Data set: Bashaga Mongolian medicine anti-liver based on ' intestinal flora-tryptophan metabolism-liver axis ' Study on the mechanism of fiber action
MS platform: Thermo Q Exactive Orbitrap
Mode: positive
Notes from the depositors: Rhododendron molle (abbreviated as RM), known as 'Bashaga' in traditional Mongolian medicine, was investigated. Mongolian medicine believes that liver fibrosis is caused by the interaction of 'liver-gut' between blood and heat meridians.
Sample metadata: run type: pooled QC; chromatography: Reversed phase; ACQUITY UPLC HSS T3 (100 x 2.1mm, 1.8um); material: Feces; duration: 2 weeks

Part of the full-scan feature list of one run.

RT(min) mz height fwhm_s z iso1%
11.12 200.2537 3.9e5 8 - -
11.12 510.3577 2.3e5 9 - -
11.12 293.2110 2.2e5 40 - -
11.16 677.4974 5.7e5 17 - -
11.16 354.3001 5.0e5 9 - -
11.16 457.3307 2.9e5 17 - -
11.19 589.4459 6.7e5 15 - -
11.19 297.2424 3.8e5 19 - -
11.19 642.5300 3.6e5 13 - -
11.19 520.2518 1.8e5 13 - -
11.19 125.0712 1.8e5 32 - -
11.23 219.1744 2.0e6 8 - -
11.23 313.2525 1.9e6 8 - -
11.23 413.3414 1.9e6 13 1 37
11.23 391.3356 1.6e6 11 - -
11.23 259.2057 1.6e6 8 - -
11.23 177.1639 1.5e6 8 - -
11.23 175.1483 1.0e6 8 - -
11.23 327.2683 9.6e5 8 - -
11.23 384.3472 9.6e5 17 1 37
11.23 215.1795 9.3e5 8 - -
11.23 189.1639 8.9e5 11 - -
11.23 130.1552 8.8e5 11 - -
11.23 201.1640 4.9e5 8 - -
11.23 163.1482 4.3e5 9 - -
11.23 605.4763 4.2e5 34 - -
11.23 490.3890 4.2e5 15 - -
11.23 399.2719 4.1e5 57 - -
11.26 483.3815 2.0e6 8 1 31
11.26 447.3471 1.6e6 19 1 28
11.26 453.3340 1.0e6 13 - -
11.26 172.1697 4.4e5 107 - -
11.26 425.3784 4.1e5 8 - -
11.26 601.4444 3.8e5 19 - -
11.26 671.4856 3.6e5 21 - -
11.26 556.3117 3.1e5 66 - -
11.26 597.4494 3.1e5 26 - -
11.26 393.2981 3.0e5 36 - -
11.26 437.3028 2.5e5 13 - -
11.26 547.3973 2.1e5 8 - -
11.30 136.0217 2.2e6 147 - -
11.30 440.3265 2.2e6 11 1 22
11.30 469.3291 1.9e6 11 1 28
11.30 537.3954 1.5e6 17 - -
11.30 429.3366 1.5e6 13 - -
11.30 419.3518 1.2e6 6 - -
11.30 380.2095 1.2e6 15 - -
11.30 689.4948 7.2e5 36 1 42
11.30 201.2352 6.6e5 32 - -
11.30 274.2741 6.1e5 100 - -
11.30 644.4586 6.1e5 23 - -
11.30 371.2406 6.0e5 28 - -
11.30 455.3137 5.4e5 19 - -
11.30 418.3438 5.3e5 11 - -
11.30 382.2049 5.0e5 11 - -
11.30 265.2530 4.9e5 6 - -
11.30 445.2774 4.8e5 17 - -
11.30 383.3311 4.7e5 15 - -
11.30 435.3453 4.2e5 11 - -
11.30 612.4680 4.2e5 15 - -
11.30 283.2634 4.1e5 11 - -
11.30 395.3313 3.8e5 19 - -
11.30 621.4706 3.7e5 8 - -
11.30 360.2277 3.0e5 55 - -
11.30 541.3872 2.5e5 15 - -
11.30 200.1611 2.4e5 55 - -
11.30 336.3261 2.3e5 23 - -
11.30 585.4507 1.9e5 15 - -
11.30 485.2494 1.8e5 28 - -
11.30 661.5006 1.7e5 43 - -
11.33 479.3500 1.2e6 13 1 26
11.33 435.3237 7.3e5 9 - -
11.33 427.3198 4.0e5 9 - -
11.33 433.3307 2.5e5 11 - -
11.33 539.3709 1.8e5 13 - -
11.33 427.3038 1.7e5 11 - -
11.33 205.0864 1.5e5 17 - -
11.37 439.3576 1.0e6 9 - -
11.37 625.5033 4.9e5 6 - -
11.37 187.1267 3.0e5 17 - -
11.37 243.0840 2.4e5 40 - -
11.37 639.4587 2.3e5 21 - -
11.40 483.3450 2.1e6 9 1 35
11.40 627.4599 2.0e6 15 1 43
11.40 200.2277 1.9e6 111 - -
11.40 645.4125 1.8e6 15 1 46
11.40 643.4544 1.5e6 28 - -
11.40 584.3587 1.3e6 6 - -
11.40 443.3522 1.3e6 13 1 29
11.40 593.4775 1.2e6 19 - -
11.40 330.2640 9.7e5 55 - -
11.40 455.3501 9.4e5 11 - -
11.40 130.1542 9.1e5 45 - -
11.40 641.4752 8.9e5 40 1 56
11.40 415.3574 8.7e5 11 - -
11.40 302.2690 8.7e5 107 - -
11.40 170.0966 7.6e5 79 - -
11.40 538.3986 6.7e5 9 - -
11.40 584.4219 6.6e5 19 1 49
11.40 629.4752 6.6e5 19 1 40
